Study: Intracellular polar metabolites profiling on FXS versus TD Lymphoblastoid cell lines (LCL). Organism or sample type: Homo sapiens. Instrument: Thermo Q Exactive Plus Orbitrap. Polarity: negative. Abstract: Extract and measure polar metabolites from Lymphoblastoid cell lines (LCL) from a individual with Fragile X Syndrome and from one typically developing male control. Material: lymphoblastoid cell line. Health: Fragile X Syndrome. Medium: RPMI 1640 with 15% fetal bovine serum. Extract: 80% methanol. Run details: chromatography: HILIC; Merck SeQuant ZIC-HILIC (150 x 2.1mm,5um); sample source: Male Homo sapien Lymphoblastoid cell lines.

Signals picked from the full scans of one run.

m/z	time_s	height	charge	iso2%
109.039	224	1.7e6	-	-
92.024	224	6.2e5	-	-
123.055	224	4.5e5	-	-
91.029	225	8.3e5	1	-
136.050	225	4.7e5	-	-
109.039	231	1.4e6	-	-
157.122	234	5.6e6	-	-
94.979	234	9.8e5	-	-
143.107	234	5.6e5	-	-
84.008	234	4.9e5	-	-
109.039	235	1.7e6	-	-
132.056	235	1.5e6	-	-
136.050	235	5.0e5	-	-
93.033	239	1.4e6	-	-
256.003	239	7.4e5	1	5
132.056	241	1.3e6	-	-
148.051	245	5.9e5	-	-
73.028	247	5.4e5	-	-
143.107	247	5.3e5	-	-
84.008	250	4.2e5	-	-
441.210	254	2.1e6	-	-
93.033	254	1.3e6	-	-
178.050	254	6.8e5	1	-
136.050	254	6.4e5	-	-
220.101	254	3.1e7	1	5
132.056	255	1.9e6	-	-
109.039	255	1.9e6	-	-
91.029	255	9.2e5	-	-
134.035	255	8.1e5	1	-
118.040	255	6.6e5	-	-
87.007	255	5.1e5	-	-
84.008	255	4.8e5	-	-
90.008	255	4.1e5	-	-
442.214	257	4.3e5	-	-
123.044	258	9.3e5	-	-
166.053	260	6.9e5	-	-
106.040	261	8.3e6	-	-
91.029	261	1.0e6	-	-
82.028	261	8.8e5	-	-
439.212	261	8.7e5	-	-
92.024	261	7.8e5	-	-
148.051	261	7.2e5	-	-
136.050	261	6.1e5	-	-
121.051	261	5.5e5	-	-
84.008	261	4.8e5	-	-
107.024	261	4.7e5	-	-
114.018	261	4.4e5	-	-
86.023	261	4.2e5	-	-
110.974	262	4.1e5	-	-
148.051	265	6.6e5	-	-
437.214	267	1.1e6	1	-
218.103	268	1.2e7	1	-
93.033	270	1.4e6	-	-
73.028	270	7.1e5	-	-
132.056	272	1.4e6	-	-
82.953	274	4.2e5	-	-
123.044	275	9.9e5	-	-
171.533	278	5.2e5	-	-
112.050	278	4.0e5	-	-
166.017	280	1.7e6	-	-
132.056	280	1.6e6	-	-
91.029	280	6.9e5	-	-
92.024	280	5.6e5	-	-
84.008	280	5.0e5	-	-
136.050	280	4.3e5	-	-
130.050	280	4.2e5	-	-
181.050	283	9.0e5	1	-
298.075	284	4.6e5	-	-
343.073	284	2.0e7	1	3
299.083	284	7.5e5	1	-
330.065	284	5.0e5	-	-
171.032	285	3.4e6	2	-
196.028	288	1.3e6	1	-
123.044	290	9.7e5	-	-
164.071	290	8.0e5	1	-
73.028	290	5.9e5	-	-
89.023	293	2.3e6	-	-
94.979	295	1.4e6	-	-
123.044	295	9.2e5	-	-
132.056	297	2.0e6	-	-
109.039	297	1.9e6	-	-
134.035	297	7.9e5	-	-
148.051	297	7.2e5	1	-
136.050	297	6.6e5	-	-
92.024	297	5.5e5	-	-
116.927	298	4.2e5	-	-
157.122	300	5.9e6	-	-
94.979	300	1.5e6	-	-
93.033	300	1.3e6	-	-
166.053	300	1.0e6	-	-
84.008	301	5.2e5	-	-
160.060	303	1.1e6	1	-
123.044	303	9.3e5	-	-
106.040	304	8.5e6	-	-
91.029	304	8.9e5	-	-
120.056	304	6.7e5	-	-
118.040	304	6.2e5	-	-
114.018	306	3.8e5	-	-
89.023	307	1.6e8	1	-
130.086	307	4.8e5	-	-
91.039	307	4.8e5	-	-
176.046	308	2.4e6	1	-
83.024	308	1.9e6	-	-
166.053	308	1.0e6	1	-
92.024	308	6.6e5	-	-
143.107	308	6.0e5	-	-
150.066	308	4.8e5	-	-
187.041	310	8.8e6	1	1
186.045	310	2.2e6	1	27
123.027	310	3.9e5	-	-
89.023	311	2.0e8	1	-
146.045	311	7.5e5	-	-
94.979	314	1.7e6	-	-
91.027	314	1.4e6	-	-
87.007	314	8.5e5	-	-
89.023	316	1.9e8	-	-
130.086	317	2.7e6	-	-
221.012	317	7.3e5	-	-
73.028	317	6.0e5	-	-
109.039	318	1.9e6	-	-
94.979	318	1.7e6	-	-
118.040	318	6.7e5	-	-
122.035	318	5.8e5	-	-
107.024	318	4.7e5	-	-
146.965	321	3.0e6	-	-
209.949	323	1.1e6	1	17
121.028	323	7.0e5	-	-
143.107	323	6.1e5	-	-
84.008	326	5.8e5	-	-
89.023	327	4.7e7	-	-
94.979	330	1.5e6	-	-
213.012	330	9.7e5	1	-
217.083	331	2.8e6	1	-
132.056	331	1.7e6	-	-
89.023	333	4.5e7	-	-
128.038	333	6.0e5	-	-
257.078	334	1.3e6	1	-
128.034	336	1.1e8	1	1
130.086	336	3.0e6	1	-
93.033	336	1.4e6	-	-
227.960	336	3.9e5	-	-
279.060	337	1.9e6	1	-
126.904	340	6.6e5	-	-
94.979	341	1.5e6	-	-
123.044	341	9.5e5	-	-
90.026	343	1.0e6	-	-
73.028	343	5.9e5	-	-
84.008	343	5.5e5	-	-
166.053	344	8.2e5	-	-
150.016	344	5.1e5	-	-
89.023	346	2.5e7	-	-
148.043	346	4.0e5	-	-
123.044	349	1.0e6	-	-
121.028	349	7.2e5	-	-
73.028	349	5.7e5	-	-
89.023	353	2.0e7	-	-
98.023	354	5.6e5	-	-
146.045	356	8.2e6	1	-
106.040	359	5.4e6	-	-
83.024	359	1.6e6	-	-
132.056	359	1.6e6	-	-
121.051	359	4.2e5	-	-
107.035	360	3.3e6	-	-
145.051	360	1.8e6	1	-
131.035	360	7.2e5	1	-
118.040	360	4.4e5	-	-
89.023	362	1.7e7	-	-
73.028	362	5.0e5	-	-
203.067	362	3.8e5	-	-
89.023	370	1.7e7	-	-
166.053	370	1.1e6	-	-
84.008	370	5.7e5	-	-
170.996	372	2.8e6	1	4
123.044	375	9.6e5	-	-
151.025	379	1.4e6	1	-
89.023	381	1.2e7	-	-
132.056	382	1.7e6	-	-
75.007	382	4.0e5	-	-
123.044	383	9.4e5	-	-
143.107	383	6.0e5	-	-
73.028	383	4.9e5	-	-
89.023	385	1.2e7	-	-
116.071	386	9.4e5	1	-
82.028	389	7.7e5	-	-
82.040	389	4.4e5	-	-
89.023	392	1.2e7	-	-
123.044	395	9.5e5	-	-
128.034	399	5.4e5	1	-
172.957	399	4.0e5	-	-
114.055	401	2.0e7	1	-
94.979	401	2.6e6	-	-
151.060	404	6.7e5	1	-
83.024	405	9.4e5	1	-
89.023	406	9.2e6	-	-
180.066	406	9.8e5	1	-
170.996	414	9.1e6	1	4
135.029	414	1.5e6	-	-
166.053	414	9.1e5	-	-
129.091	415	1.4e6	-	-
121.028	415	6.8e5	-	-
